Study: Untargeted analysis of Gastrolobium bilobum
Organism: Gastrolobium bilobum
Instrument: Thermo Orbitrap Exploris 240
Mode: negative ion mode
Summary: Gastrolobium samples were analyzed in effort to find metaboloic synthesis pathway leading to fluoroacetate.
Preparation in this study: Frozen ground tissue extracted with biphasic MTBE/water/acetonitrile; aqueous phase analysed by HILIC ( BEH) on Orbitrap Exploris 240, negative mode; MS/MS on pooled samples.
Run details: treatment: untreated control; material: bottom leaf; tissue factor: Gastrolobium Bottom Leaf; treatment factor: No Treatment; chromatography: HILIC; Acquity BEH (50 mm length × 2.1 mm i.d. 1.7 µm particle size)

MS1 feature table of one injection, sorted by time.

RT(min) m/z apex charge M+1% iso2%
0.26 297.098 1.3e5 - - -
0.26 305.216 1.2e5 - - -
0.26 125.097 1.1e5 - - -
0.26 271.082 1.1e5 - - -
0.26 273.134 1.0e5 - - -
0.26 143.035 9.5e4 - - -
0.26 283.155 8.7e4 - - -
0.26 154.999 8.6e4 - - -
0.26 271.059 8.3e4 - - -
0.26 306.014 6.0e4 - - -
0.26 183.066 5.7e4 - - -
0.26 470.167 5.3e4 - - -
0.26 243.124 2.9e5 - - -
0.26 200.129 2.5e5 - - -
0.26 237.994 2.2e5 - - -
0.26 213.113 2.1e5 - - -
0.26 165.019 1.8e5 - - -
0.26 241.144 1.8e5 - - -
0.26 117.019 1.6e5 - - -
0.26 99.009 1.6e5 - - -
0.26 261.134 1.4e5 - - -
0.26 438.232 1.3e5 - - -
0.26 374.145 1.1e5 - - -
0.26 195.030 1.1e5 - - -
0.26 271.119 1.0e5 - - -
0.26 283.119 7.4e4 - - -
0.26 327.145 6.7e4 - - -
0.26 72.993 6.7e4 - - -
0.26 111.009 6.6e4 - - -
0.26 243.088 6.4e4 - - -
0.26 299.114 6.2e4 - - -
0.26 137.024 5.7e5 - - -
0.26 169.014 4.7e5 - - -
0.26 211.134 4.3e5 - - -
0.26 438.177 3.7e5 - - -
0.26 199.098 2.8e5 - - -
0.26 291.105 2.3e5 - - -
0.26 321.167 1.8e5 - - -
0.26 229.108 1.5e5 - - -
0.26 364.010 1.4e5 - - -
0.26 283.082 1.0e5 - - -
0.26 213.077 1.0e5 - - -
0.26 259.155 8.8e4 - - -
0.26 229.072 7.2e4 - - -
0.26 174.013 6.4e4 - - -
0.26 194.989 5.3e4 - - -
0.27 196.062 5.6e5 - - -
0.27 369.121 4.3e5 - - -
0.27 269.131 3.0e5 - - -
0.27 196.025 1.4e5 - - -
0.27 197.082 1.2e5 - - -
0.27 323.115 1.0e5 - - -
0.27 231.087 5.3e4 - - -
0.27 294.047 1.6e5 - - -
0.27 145.087 8.2e4 - - -
0.27 68.014 5.6e4 - - -
0.27 219.015 5.1e5 1 8 -
0.27 279.011 3.5e5 - - -
0.27 277.123 3.1e5 - - -
0.27 205.035 2.9e5 - - -
0.27 278.068 2.2e5 - - -
0.27 155.874 1.9e5 - - -
0.27 251.041 1.5e5 - - -
0.27 142.999 1.5e5 - - -
0.27 261.078 1.4e5 - - -
0.27 157.872 1.1e5 - - -
0.27 387.188 8.3e4 - - -
0.27 159.887 8.2e4 - - -
0.27 208.986 7.5e4 - - -
0.27 330.008 6.0e4 - - -
0.27 136.863 3.7e5 - - -
0.27 280.126 2.8e5 - - -
0.27 369.025 2.7e5 - - -
0.27 239.904 2.3e5 - - -
0.27 168.887 2.2e5 - - -
0.27 391.116 2.1e5 - - -
0.27 432.187 2.0e5 1 42 -
0.27 339.021 1.7e5 - - -
0.27 313.100 1.4e5 - - -
0.27 188.895 1.1e5 - - -
0.27 189.932 1.1e5 - - -
0.27 199.007 9.0e4 - - -
0.27 240.036 8.7e4 - - -
0.27 138.860 8.2e4 - - -
0.27 159.879 8.0e4 - - -
0.27 373.001 7.6e4 - - -
0.27 345.982 7.3e4 - - -
0.27 161.884 7.0e4 - - -
0.27 435.188 6.3e4 - - -
0.27 210.884 5.8e4 - - -
0.27 292.896 5.0e4 - - -
0.27 228.051 4.9e4 - - -
0.28 243.899 4.8e5 - - -
0.28 212.885 4.3e5 - - -
0.28 224.909 2.9e5 - - -
0.28 195.906 1.7e5 - - -
0.28 240.902 1.5e5 - - -
0.28 143.865 1.2e5 - - -
0.28 265.877 8.8e4 - - -
0.28 207.078 8.1e4 - - -
